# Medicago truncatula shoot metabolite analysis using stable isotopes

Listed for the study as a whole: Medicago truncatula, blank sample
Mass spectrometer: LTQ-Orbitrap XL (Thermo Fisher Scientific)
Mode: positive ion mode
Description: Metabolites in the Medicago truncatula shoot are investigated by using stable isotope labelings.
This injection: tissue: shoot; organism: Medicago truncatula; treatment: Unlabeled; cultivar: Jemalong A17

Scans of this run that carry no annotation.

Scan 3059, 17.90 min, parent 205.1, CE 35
188.1 [999], 189.1 [84]

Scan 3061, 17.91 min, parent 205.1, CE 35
188.4 [83], 189.1 [999]

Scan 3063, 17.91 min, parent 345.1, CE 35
327.2 [999], 345.2 [94]

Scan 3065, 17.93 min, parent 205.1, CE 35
188.1 [999], 189.1 [79]

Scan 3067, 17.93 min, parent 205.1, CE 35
188.4 [78], 189.0 [999]

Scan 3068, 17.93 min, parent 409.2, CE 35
146.2 [25], 188.1 [237], 205.1 [999]

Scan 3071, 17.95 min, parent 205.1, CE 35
188.1 [999], 189.1 [86]

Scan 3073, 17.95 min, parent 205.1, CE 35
188.2 [49], 189.1 [999]

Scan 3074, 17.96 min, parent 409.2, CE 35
146.2 [33], 188.1 [317], 205.1 [999]

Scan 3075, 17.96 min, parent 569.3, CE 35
188.1 [473], 205.1 [999]

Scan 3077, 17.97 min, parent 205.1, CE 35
188.1 [999], 189.1 [81]

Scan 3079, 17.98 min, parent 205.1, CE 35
188.2 [50], 189.1 [999]

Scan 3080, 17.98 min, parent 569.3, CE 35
188.1 [486], 205.1 [999]

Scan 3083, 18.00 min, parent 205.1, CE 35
188.1 [999], 189.1 [89]

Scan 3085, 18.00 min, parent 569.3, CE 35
188.1 [483], 205.1 [999]

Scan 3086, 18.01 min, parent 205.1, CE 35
188.3 [53], 189.1 [999]

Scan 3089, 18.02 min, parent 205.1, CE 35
188.1 [999], 189.1 [84]

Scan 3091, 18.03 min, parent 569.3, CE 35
188.1 [464], 205.1 [999]

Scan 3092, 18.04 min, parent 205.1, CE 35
189.1 [999]

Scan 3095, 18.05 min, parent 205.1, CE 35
188.1 [999], 189.1 [79]

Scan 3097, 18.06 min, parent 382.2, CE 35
121.1 [157], 123.2 [30], 139.2 [32], 167.1 [505], 185.0 [999], 202.9 [812], 217.1 [63], 220.1 [92], 329.1 [212], 346.4 [56], 347.0 [456], 363.6 [56], 364.7 [393]

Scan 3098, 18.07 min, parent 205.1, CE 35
188.1 [37], 189.1 [999]

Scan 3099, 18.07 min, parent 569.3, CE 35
188.1 [531], 205.2 [999], 523.2 [55], 524.8 [29], 549.4 [22], 551.2 [163], 552.3 [25]

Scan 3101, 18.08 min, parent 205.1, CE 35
188.1 [999], 189.1 [78]

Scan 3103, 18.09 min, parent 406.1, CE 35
133.1 [41], 165.1 [287], 183.1 [21], 189.1 [305], 207.1 [646], 230.6 [67], 231.3 [145], 248.2 [124], 249.2 [648], 266.1 [118], 317.1 [48], 335.0 [173], 353.0 [999], 361.3 [63], 362.3 [56], 371.0 [36], 388.3 [31], 388.9 [83]

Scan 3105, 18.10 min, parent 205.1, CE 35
188.2 [55], 189.1 [999]

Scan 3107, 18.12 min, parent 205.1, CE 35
188.1 [999], 189.1 [71]

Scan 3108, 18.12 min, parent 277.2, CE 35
114.1 [192], 115.1 [80], 147.1 [52], 217.2 [209], 218.3 [53], 235.1 [39], 260.2 [999]

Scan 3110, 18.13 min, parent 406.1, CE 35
133.0 [47], 165.1 [280], 183.0 [21], 189.1 [367], 207.1 [756], 230.2 [29], 231.2 [210], 248.1 [111], 249.3 [844], 259.1 [57], 266.2 [123], 277.0 [26], 294.4 [23], 295.1 [105], 317.1 [53], 335.0 [194], 353.0 [999], 361.2 [116], 362.3 [83], 371.2 [29], 388.3 [57], 389.1 [74], 397.4 [22]

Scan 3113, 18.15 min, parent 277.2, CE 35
114.1 [218], 115.0 [102], 147.1 [77], 217.3 [256], 218.2 [104], 235.2 [37], 260.2 [999], 261.3 [154]

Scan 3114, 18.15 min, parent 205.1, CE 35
188.1 [999]

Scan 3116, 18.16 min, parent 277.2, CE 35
114.1 [111], 115.1 [119], 116.2 [29], 147.0 [26], 148.1 [30], 217.2 [25], 218.2 [207], 219.2 [52], 236.2 [47], 261.2 [999]

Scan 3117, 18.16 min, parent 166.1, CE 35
120.0 [999], 149.1 [52]

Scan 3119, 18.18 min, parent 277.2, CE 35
114.1 [236], 115.1 [104], 147.0 [64], 217.2 [253], 218.2 [97], 235.2 [56], 260.2 [999], 261.2 [155]

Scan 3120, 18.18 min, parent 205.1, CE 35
188.2 [999]

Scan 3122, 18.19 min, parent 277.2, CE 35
114.0 [122], 115.1 [136], 116.2 [32], 147.0 [27], 148.1 [29], 217.1 [22], 218.2 [198], 219.2 [49], 236.1 [46], 260.2 [50], 261.2 [999]

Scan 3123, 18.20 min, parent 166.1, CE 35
120.1 [999], 149.0 [38]

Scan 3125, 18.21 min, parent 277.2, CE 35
114.1 [226], 115.1 [98], 147.0 [70], 217.1 [245], 218.2 [116], 235.1 [47], 260.2 [999], 261.2 [158]

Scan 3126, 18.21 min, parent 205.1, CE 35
188.1 [999]

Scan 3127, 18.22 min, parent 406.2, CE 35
127.0 [60], 145.0 [115], 150.0 [44], 163.0 [231], 165.1 [38], 189.2 [54], 199.2 [49], 203.2 [42], 207.2 [98], 217.0 [208], 221.2 [46], 223.1 [50], 240.3 [30], 241.0 [182], 249.1 [95], 257.0 [62], 259.0 [757], 274.1 [215], 274.9 [36], 276.4 [77], 277.1 [376], 288.4 [336], 289.4 [32], 294.6 [455], 295.2 [999], 312.2 [52], 322.8 [175], 336.3 [29], 349.0 [227], 353.1 [177], 360.2 [35], 361.2 [119], 362.2 [183], 371.3 [27], 388.4 [71], 389.2 [90]
